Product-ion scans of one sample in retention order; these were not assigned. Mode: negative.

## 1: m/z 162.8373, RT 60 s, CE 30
(105.0175,115);
(162.8374,999)

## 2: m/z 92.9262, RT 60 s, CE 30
(92.9262,999)

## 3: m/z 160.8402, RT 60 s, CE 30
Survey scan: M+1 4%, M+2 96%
(92.9262,5);
(160.8404,999)

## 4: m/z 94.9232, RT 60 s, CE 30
(94.9232,999);
(95.0232,10)

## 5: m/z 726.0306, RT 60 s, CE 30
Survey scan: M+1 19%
(78.9572,205);
(96.9677,74);
(158.9237,30);
(180.9052,31);
(198.9163,148);
(216.9273,67);
(240.9273,132);
(262.0111,23);
(272.9566,31);
(282.0377,87);
(300.0482,52);
(300.9484,55);
(312.9489,69);
(323.0270,31);
(362.0044,26);
(381.9691,35);
(384.9842,39);
(401.9955,258);
(406.9656,26);
(424.9748,125);
(444.0052,102);
(495.0168,62);
(513.0275,23);
(585.0466,81);
(606.0720,105);
(628.0540,999);
(629.0563,106)

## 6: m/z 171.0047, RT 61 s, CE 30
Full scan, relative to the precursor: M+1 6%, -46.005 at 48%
(78.9572,999);
(96.9678,120);
(171.0047,275)

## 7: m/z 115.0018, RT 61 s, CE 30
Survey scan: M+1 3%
(71.0121,999);
(72.0152,33);
(72.0437,38);
(74.0230,221);
(88.0386,38);
(98.0227,46);
(115.0018,172)

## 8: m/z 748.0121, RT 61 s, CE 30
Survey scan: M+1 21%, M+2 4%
(78.9572,415);
(96.9678,162);
(180.9057,114);
(198.9165,329);
(216.9276,152);
(238.9091,179);
(240.9271,334);
(262.9092,366);
(282.0376,212);
(300.0483,84);
(300.8654,32);
(300.9492,123);
(312.9477,187);
(322.9308,78);
(323.0279,62);
(355.9297,63);
(383.9857,34);
(401.9952,535);
(424.9770,302);
(444.0073,242);
(495.0161,130);
(585.0480,162);
(607.0276,156);
(628.0540,999);
(629.0569,92);
(650.0366,325);
(730.0030,208);
(748.0110,737)

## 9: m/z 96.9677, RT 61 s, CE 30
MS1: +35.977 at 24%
(78.9572,999);
(96.9678,196)

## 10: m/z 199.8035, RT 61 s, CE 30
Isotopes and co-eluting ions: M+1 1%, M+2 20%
(162.8374,602);
(164.8345,536);
(199.8035,999)

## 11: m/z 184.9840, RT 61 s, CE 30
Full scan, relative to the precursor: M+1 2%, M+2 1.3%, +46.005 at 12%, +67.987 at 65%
(78.9572,740);
(96.9678,999);
(124.9991,64);
(166.9735,29);
(184.9841,184)

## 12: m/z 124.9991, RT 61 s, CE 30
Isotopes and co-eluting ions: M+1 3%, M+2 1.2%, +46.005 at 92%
(78.9572,999);
(124.9990,51)

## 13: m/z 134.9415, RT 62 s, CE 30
(71.0120,192);
(71.0402,22);
(73.0162,98);
(74.9956,32);
(75.0068,122);
(78.9572,151);
(92.0237,176);
(96.9678,999);
(115.0018,130);
(117.0060,505)

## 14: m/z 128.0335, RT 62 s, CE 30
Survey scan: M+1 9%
(82.0279,22);
(84.0434,7);
(85.0276,109);
(101.0225,53);
(128.0334,999)

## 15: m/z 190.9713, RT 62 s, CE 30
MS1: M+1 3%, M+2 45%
(71.0121,24);
(78.9572,27);
(115.0018,202);
(133.0124,999);
(134.0158,38)

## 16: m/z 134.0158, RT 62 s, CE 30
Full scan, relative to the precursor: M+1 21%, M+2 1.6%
(71.0120,174);
(72.0154,328);
(72.9912,66);
(73.0161,28);
(73.9946,52);
(75.0069,25);
(78.9572,49);
(89.0225,20);
(90.0259,57);
(92.0235,57);
(96.9678,473);
(107.0341,22);
(115.0019,51);
(116.0052,999);
(117.0061,205);
(134.0159,343)

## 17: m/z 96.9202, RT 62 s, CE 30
(78.9572,999)

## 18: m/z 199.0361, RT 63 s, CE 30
(78.9572,306);
(96.9677,23);
(124.9990,138);
(161.8408,29);
(162.8374,999);
(163.8377,64);
(164.8344,941);
(199.0358,93)

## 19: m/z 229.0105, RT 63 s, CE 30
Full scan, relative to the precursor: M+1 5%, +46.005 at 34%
(78.9572,600);
(92.9261,24);
(96.9678,999);
(138.9783,147);
(171.0047,411);
(186.8641,33);
(211.0001,46);
(229.0106,62)

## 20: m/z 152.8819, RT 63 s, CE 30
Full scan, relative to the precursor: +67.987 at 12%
(78.9572,364);
(92.9262,485);
(94.9232,999);
(96.9678,53);
(150.9783,30)

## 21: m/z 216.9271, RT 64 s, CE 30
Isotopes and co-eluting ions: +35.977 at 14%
(78.9572,338);
(96.9203,42);
(96.9678,999);
(198.9163,136)

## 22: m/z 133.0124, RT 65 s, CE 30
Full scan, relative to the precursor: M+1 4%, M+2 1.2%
(71.0121,456);
(72.9914,85);
(89.0224,73);
(96.9677,82);
(115.0018,999);
(116.0054,46);
(133.0124,352)

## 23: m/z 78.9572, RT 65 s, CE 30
(78.9171,17);
(78.9572,999)

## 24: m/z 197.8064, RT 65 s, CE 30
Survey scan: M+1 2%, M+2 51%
(78.9572,32);
(160.8403,315);
(162.8374,839);
(197.8064,999)

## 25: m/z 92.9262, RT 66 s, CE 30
(69.7964,14);
(92.9262,999)

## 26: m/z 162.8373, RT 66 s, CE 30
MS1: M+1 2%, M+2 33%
(68.1766,12);
(105.0175,30);
(162.8374,999)

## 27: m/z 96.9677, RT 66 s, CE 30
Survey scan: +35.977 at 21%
(78.9572,999);
(96.9678,190)

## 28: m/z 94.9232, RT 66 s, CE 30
(63.9623,6);
(67.0284,6);
(94.9232,999)

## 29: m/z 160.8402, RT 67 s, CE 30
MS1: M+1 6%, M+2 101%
(160.8126,7);
(160.8403,999)

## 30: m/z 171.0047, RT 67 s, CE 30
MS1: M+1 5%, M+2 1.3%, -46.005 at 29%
(78.9572,999);
(96.9678,108);
(171.0048,254)

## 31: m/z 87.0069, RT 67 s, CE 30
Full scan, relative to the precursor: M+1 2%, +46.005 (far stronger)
(59.0120,31);
(67.8610,185);
(87.0069,999)

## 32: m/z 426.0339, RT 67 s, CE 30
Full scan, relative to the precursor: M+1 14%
(78.9572,60);
(87.0068,21);
(92.9264,20);
(94.9234,25);
(96.9678,45);
(128.0333,26);
(134.0452,22);
(143.0445,21);
(158.9236,23);
(160.0057,23);
(167.0424,33);
(181.0578,53);
(207.0370,44);
(221.0529,30);
(238.0797,89);
(250.0796,57);
(253.0251,45);
(294.0694,89);
(306.0755,40);
(328.0571,999);
(329.0600,102)

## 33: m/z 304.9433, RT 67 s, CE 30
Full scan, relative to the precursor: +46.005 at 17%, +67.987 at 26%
(58.0280,35);
(74.0229,157);
(78.9572,150);
(86.0229,82);
(87.0545,34);
(96.9677,116);
(99.0547,97);
(128.0335,572);
(141.0652,41);
(143.0444,999);
(145.0600,43);
(146.0442,87);
(153.0651,64);
(160.0056,255);
(166.0967,46);
(167.0441,65);
(167.0808,31);
(177.0322,130);
(179.0444,202);
(184.9841,244);
(185.0551,49);
(197.0545,43);
(206.9662,132);
(210.0867,202);
(242.0765,47);
(254.0771,257);
(272.0877,341);
(288.0647,73)

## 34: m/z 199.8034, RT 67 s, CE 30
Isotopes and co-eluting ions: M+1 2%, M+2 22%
(162.8374,611);
(164.8344,550);
(199.8035,999)

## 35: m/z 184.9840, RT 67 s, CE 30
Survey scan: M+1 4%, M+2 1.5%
(78.9572,712);
(96.9678,999);
(166.9735,24);
(184.9840,184)

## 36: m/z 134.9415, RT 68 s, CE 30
(71.0117,31);
(75.0067,155);
(78.9570,170);
(92.0235,263);
(96.9678,999);
(115.0019,28);
(117.0061,183)

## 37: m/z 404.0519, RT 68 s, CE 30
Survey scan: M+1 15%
(74.0228,96);
(78.9572,421);
(92.9262,420);
(94.9232,217);
(96.9583,154);
(96.9677,261);
(128.0333,319);
(143.0443,510);
(160.0055,159);
(186.8637,158);
(210.0864,150);
(230.8537,90);
(234.8677,85);
(254.0764,212);
(272.0875,309);
(288.8124,146);
(305.8150,129);
(306.0754,999);
(307.0786,101);
(309.9681,160);
(328.0561,195);
(330.8045,96);
(332.8016,180);
(346.0536,107);
(349.8048,117);
(350.8129,178);
(367.8156,155);
(367.9255,98)

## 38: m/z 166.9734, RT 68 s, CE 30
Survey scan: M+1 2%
(78.9572,999);
(166.9733,26)

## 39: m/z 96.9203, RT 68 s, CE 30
(78.9572,999)

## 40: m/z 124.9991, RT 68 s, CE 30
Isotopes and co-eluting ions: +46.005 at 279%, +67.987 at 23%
(78.9572,999);
(124.9988,44)

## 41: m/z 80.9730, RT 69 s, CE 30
(71.0397,646);
(78.9572,999)

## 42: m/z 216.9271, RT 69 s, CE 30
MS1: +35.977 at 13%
(78.9572,333);
(96.9203,40);
(96.9677,999);
(198.9163,146)

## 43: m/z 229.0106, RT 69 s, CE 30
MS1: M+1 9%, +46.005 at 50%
(78.9572,595);
(92.9262,27);
(96.9678,999);
(138.9784,139);
(171.0047,379);
(186.8640,85);
(210.9997,42);
(229.0105,66)

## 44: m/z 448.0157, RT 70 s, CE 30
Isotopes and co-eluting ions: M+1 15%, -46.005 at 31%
(78.9572,51);
(92.9262,23);
(94.9231,20);
(96.9677,36);
(167.0423,41);
(181.0580,47);
(199.0142,24);
(207.0373,44);
(219.0366,24);
(221.0529,36);
(238.0797,82);
(250.0795,59);
(253.0256,48);
(294.0696,92);
(328.0572,999);
(329.0601,96);
(430.0049,21);
(448.0146,46)

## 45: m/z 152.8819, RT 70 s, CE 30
(78.9572,408);
(82.0280,32);
(92.9262,496);
(94.9232,999);
(96.9678,67);
(109.0277,22)

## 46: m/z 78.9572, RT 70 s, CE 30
(78.9171,26);
(78.9572,999)

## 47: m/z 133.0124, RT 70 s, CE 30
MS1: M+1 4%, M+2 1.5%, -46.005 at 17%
(71.0121,461);
(72.9913,99);
(89.0227,82);
(96.9678,145);
(115.0018,999);
(116.0054,47);
(133.0124,355)

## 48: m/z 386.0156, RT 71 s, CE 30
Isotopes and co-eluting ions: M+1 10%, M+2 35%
(78.9572,50);
(92.9262,74);
(96.9678,44);
(128.0332,33);
(146.0442,44);
(150.0152,22);
(160.0056,42);
(167.0423,42);
(181.0579,64);
(181.9876,44);
(199.0145,46);
(207.0372,55);
(221.0530,31);
(234.8679,25);
(238.0799,100);
(250.0799,61);
(253.0253,49);
(287.9863,33);
(292.8272,25);
(294.0698,105);
(304.0515,86);
(316.0518,22);
(328.0572,999);
(328.8040,24);
(329.0600,91);
(350.0391,293);
(351.0436,29);
(386.0157,38)

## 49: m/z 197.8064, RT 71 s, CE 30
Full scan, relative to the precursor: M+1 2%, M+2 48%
(78.9572,26);
(160.8404,327);
(162.8374,875);
(197.8065,999)

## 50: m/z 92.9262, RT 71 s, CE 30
(69.9623,19);
(92.9262,999)

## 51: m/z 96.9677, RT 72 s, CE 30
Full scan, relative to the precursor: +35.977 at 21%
(78.9572,999);
(96.9678,192)

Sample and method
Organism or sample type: Homo sapiens
This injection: material: colorectal cancer cells; strain: RKO; method: negative mode, HSS T3 reversed phase; genotype: SIRT3 knockdown (shSIRT3); treatment: nicotinamide 10 mM for 6 h, then pyruvate deprivation; time: 72 h pyruvate deprivation
Data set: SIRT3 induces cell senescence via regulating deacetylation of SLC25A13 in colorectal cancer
